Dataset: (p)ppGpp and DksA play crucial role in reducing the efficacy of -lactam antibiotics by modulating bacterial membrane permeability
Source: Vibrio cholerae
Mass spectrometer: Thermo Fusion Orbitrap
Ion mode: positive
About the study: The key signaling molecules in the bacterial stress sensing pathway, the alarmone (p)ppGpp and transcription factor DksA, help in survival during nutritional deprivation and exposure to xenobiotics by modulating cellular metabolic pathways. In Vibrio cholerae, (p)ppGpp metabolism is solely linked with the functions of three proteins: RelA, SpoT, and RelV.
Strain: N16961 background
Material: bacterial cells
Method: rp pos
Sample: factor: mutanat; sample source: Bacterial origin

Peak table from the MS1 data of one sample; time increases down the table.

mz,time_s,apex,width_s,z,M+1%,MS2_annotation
175.1094,38,4.6e4,11,-,-,
80.9480,40,1.3e6,5,-,-,
142.9481,40,1.5e5,7,-,-,
175.1190,42,1.1e5,7,-,-,
283.0190,42,1.0e5,11,-,-,
90.0551,42,6.5e4,7,-,-,
296.3060,42,5.4e4,7,-,-,
274.9903,42,5.3e4,9,-,-,
148.0605,43,8.7e6,5,1,5,C5H9NO4 [M+H]+
170.0425,43,9.5e5,5,-,-,
130.0501,43,9.5e5,5,-,-,
98.9843,43,3.6e5,9,-,-,
399.1446,43,2.3e5,7,-,-,S-adenosyl-L-methionine; C15H22N6O5S [M+H]+
247.0577,43,2.0e5,5,-,-,
102.0551,43,1.8e5,5,-,-,C4H8NO2+
216.0632,43,1.8e5,7,-,-,
84.0445,43,1.4e5,5,-,-,
203.0526,43,1.3e5,5,-,-,
269.0397,43,1.2e5,7,-,-,
253.0084,43,9.5e4,7,-,-,
147.0765,43,9.5e4,7,-,-,
449.1158,43,6.3e4,5,-,-,
173.0210,43,5.0e4,5,-,-,
391.1824,47,2.6e5,7,-,-,C15H27N4O8+
490.1767,47,1.9e5,5,-,-,
244.0792,47,1.5e5,9,-,-,C8H15NNaO6+
369.1505,47,7.2e4,7,-,-,
630.0709,47,6.3e4,11,-,-,
173.0421,47,5.8e4,7,-,-,
257.0744,47,5.5e4,7,-,-,
116.0708,49,1.1e6,7,1,6,
235.0925,49,4.4e5,7,1,10,C8H15N2O6+
427.0953,49,2.1e5,5,-,-,
608.0889,49,1.9e5,9,-,-,
161.0921,49,1.6e5,5,-,-,C6H13N2O3+
204.0867,49,1.4e5,11,-,-,C8H14NO5+
325.1130,49,1.4e5,7,-,-,
222.0972,49,1.1e5,7,-,-,
527.1584,49,9.0e4,7,-,-,
829.2820,49,7.3e4,7,-,-,
70.0653,49,5.8e4,9,-,-,
261.0370,49,5.4e4,7,-,-,
487.1658,49,5.4e4,11,-,-,
377.1303,49,4.9e4,5,-,-,
649.2186,49,4.7e4,7,-,-,
365.1057,50,1.1e6,9,1,13,
324.0592,50,1.7e5,7,-,-,
360.1501,50,1.6e5,7,1,14,
306.1296,50,1.3e5,7,-,-,
381.0794,50,1.1e5,9,1,14,
131.1180,50,1.0e5,7,-,-,
249.1081,50,8.3e4,18,1,10,
667.2293,50,6.3e4,7,1,28,
232.1150,50,6.3e4,5,-,-,
276.1191,50,5.3e4,7,-,-,
217.0319,54,7.5e4,11,-,-,
157.0109,56,4.3e5,11,1,4,
218.9813,56,6.7e4,11,-,-,
178.9927,56,5.2e4,11,-,-,
306.9973,58,4.9e4,9,-,-,
101.0034,63,5.4e5,11,1,2,
157.0352,63,1.8e5,9,-,-,C4H13O2S2+
79.0214,65,3.1e6,9,1,2,
231.6134,65,2.3e5,11,2,23,
462.2195,65,1.5e5,7,1,16,
277.1031,65,9.8e4,21,1,12,
179.0171,65,7.1e4,9,-,-,C4H12NaO2S2+
152.0568,68,1.3e6,9,1,6,
325.0881,68,1.8e5,9,1,11,
303.1061,68,1.3e5,7,-,-,C10H11N10O2+
242.5620,68,5.1e4,7,-,-,
118.0864,70,1.0e6,9,1,6,
72.0810,70,2.4e5,9,1,5,
244.0928,70,1.3e5,18,1,11,
395.1423,70,1.2e5,9,-,-,
174.0387,72,2.8e5,9,1,5,
348.0704,72,1.5e5,19,1,11,
148.0969,72,8.5e4,9,-,-,C6H14NO3+
190.0126,72,4.9e4,9,-,-,
113.0348,74,8.1e5,11,1,5,
245.0632,75,2.3e5,9,1,10,
249.1081,77,7.5e4,16,1,12,
124.0394,81,5.2e6,9,1,6,
308.0912,84,6.6e5,14,1,11,
150.0585,86,7.4e5,11,1,5,Methionine; C5H11NO2S [M+H]+
139.0503,86,1.8e5,12,1,8,
133.0319,86,9.7e4,11,-,-,C5H9O2S+
131.0340,86,4.7e4,9,-,-,
171.0264,88,8.5e4,9,-,-,
245.0632,93,7.3e4,7,-,-,
215.0163,95,1.8e5,12,1,6,
210.0609,95,7.4e4,14,-,-,
137.0459,100,3.3e6,11,1,5,
273.0844,100,6.0e5,11,1,11,C10H9N8O2+
295.0664,100,4.3e5,12,1,11,
138.0429,100,5.0e4,11,-,-,
129.0183,100,4.8e4,12,-,-,
159.0278,102,2.8e5,12,1,6,
148.9758,107,5.1e4,64,-,-,
130.0500,111,1.3e5,12,1,5,
248.0319,118,1.1e5,11,1,11,Pyridoxal 5'-phosphate; C8H10NO6P [M+H]+
245.1132,118,6.3e4,18,1,12,
148.9758,118,4.8e4,9,-,-,
81.0700,123,1.8e5,495,-,-,
101.0234,130,5.5e4,9,-,-,
202.1801,130,5.2e4,16,-,-,C11H24NO2+
206.0482,134,2.5e5,12,1,9,C7H12NO4S+
245.0770,146,5.5e5,14,1,9,
267.0589,146,5.0e5,14,1,10,
113.0347,146,4.7e5,14,1,4,
511.1285,146,1.1e5,11,1,16,
489.1465,146,9.8e4,11,1,22,
329.0293,146,8.2e4,14,1,10,
102.9704,157,9.0e4,168,-,-,
124.0394,157,4.8e4,346,-,-,C6H6NO2+
148.9758,159,5.4e4,43,-,-,
462.1467,159,5.0e4,454,-,-,
182.0813,164,8.8e5,12,1,11,Tyrosine; C9H11NO3 [M+H]+
165.0547,164,9.3e4,11,1,8,
136.0758,164,5.1e4,12,-,-,
73.0650,166,1.0e5,253,-,-,
132.1021,169,9.9e5,9,1,8,C6H14NO2+
86.0966,169,2.1e5,9,1,7,
176.0376,171,1.2e5,12,-,-,C6H10NO3S+
149.9611,171,4.7e4,161,-,-,
153.1275,175,5.3e5,293,-,-,
148.9758,175,5.8e4,12,-,-,
137.1327,176,6.2e5,516,-,-,C10H17+
371.1015,180,1.2e6,193,-,-,
221.1537,180,4.2e5,195,-,-,C14H21O2+
372.1001,180,2.6e5,193,-,-,
373.0982,180,2.0e5,193,1,19,
297.0825,180,1.3e5,191,-,-,
259.0925,180,5.5e4,14,1,16,
223.0637,182,2.2e5,191,-,-,
132.1020,185,2.2e6,9,1,7,
86.0966,185,4.0e5,9,1,5,
307.0834,189,4.2e5,21,2,21,
613.1594,189,6.1e4,21,1,22,
445.1203,192,8.7e5,435,-,-,
148.9758,192,5.1e4,18,-,-,
446.1191,198,2.5e5,419,-,-,
447.1166,198,1.9e5,426,1,24,
148.9758,198,5.4e4,21,-,-,
284.0990,205,2.5e5,9,1,12,C10H14N5O5+
152.0568,205,2.4e5,9,1,5,
234.2428,205,6.1e4,167,-,-,C13H32NO2+
239.1982,210,4.3e5,128,1,15,
268.1042,219,1.5e6,7,1,10,
260.1605,219,4.9e4,7,-,-,
169.0471,224,1.4e5,7,-,-,
380.1123,224,1.3e5,7,1,17,
129.0547,224,5.9e4,7,-,-,
239.1617,224,4.9e4,129,-,-,
194.1176,229,1.1e5,35,-,-,
261.1445,229,9.5e4,5,-,-,
252.1091,229,5.3e4,7,-,-,
526.6411,229,4.8e4,18,2,47,
284.0991,233,1.5e7,7,1,11,C10H14N5O5+
137.0459,233,6.8e6,7,1,5,
269.0882,233,6.6e6,9,1,11,
537.1692,233,5.0e6,5,1,22,
552.1801,233,3.9e6,5,1,22,
152.0568,233,2.6e6,7,1,5,
567.1906,233,6.8e5,5,-,-,
285.0962,233,2.1e5,7,-,-,
270.0855,233,9.2e4,5,-,-,
430.1570,233,6.2e4,7,1,23,
353.0405,233,5.0e4,7,-,-,
559.1508,235,3.9e5,7,1,19,C20H24N8NaO10+
291.0700,237,3.7e5,11,1,10,
247.1289,237,3.3e5,5,-,-,Val-Glu; C10H18N2O5 [M+H]+
306.0809,237,1.0e5,11,-,-,
307.0440,237,4.6e4,11,-,-,
880.1897,240,1.4e5,14,1,30,
375.1147,242,3.4e5,5,-,-,
666.2830,242,5.3e4,7,-,-,C26H44N5O15+
268.1041,244,2.8e5,7,-,-,2'-Deoxyguanosine; C10H13N5O4 [M+H]+
137.0459,245,4.7e5,7,-,-,
275.0751,245,2.1e5,5,-,-,
163.9767,247,1.6e5,284,-,-,
480.1284,247,6.0e4,12,1,16,
282.1197,249,7.3e4,5,-,-,
263.0697,251,5.5e5,7,1,11,C9H15N2O5S+
356.1201,254,1.0e5,25,1,19,C13H18N5O7+
590.6703,256,9.5e4,7,2,44,
217.1547,258,1.1e5,5,-,-,C10H21N2O3+
404.6824,260,1.5e5,7,2,29,
808.3571,260,1.3e5,7,-,-,
345.2133,260,4.6e4,7,-,-,
597.6783,261,1.1e6,7,2,50,
608.6694,261,3.1e5,7,2,49,
619.6605,261,1.1e5,7,2,45,
616.6516,261,8.0e4,9,1,20,
624.1337,261,7.9e4,7,2,98,
609.6576,261,5.9e4,7,2,50,
276.1080,263,2.1e6,9,1,12,C11H18NO7+
573.1906,263,1.7e6,5,-,-,
437.1767,263,9.7e4,5,-,-,
314.0637,263,7.6e4,7,-,-,
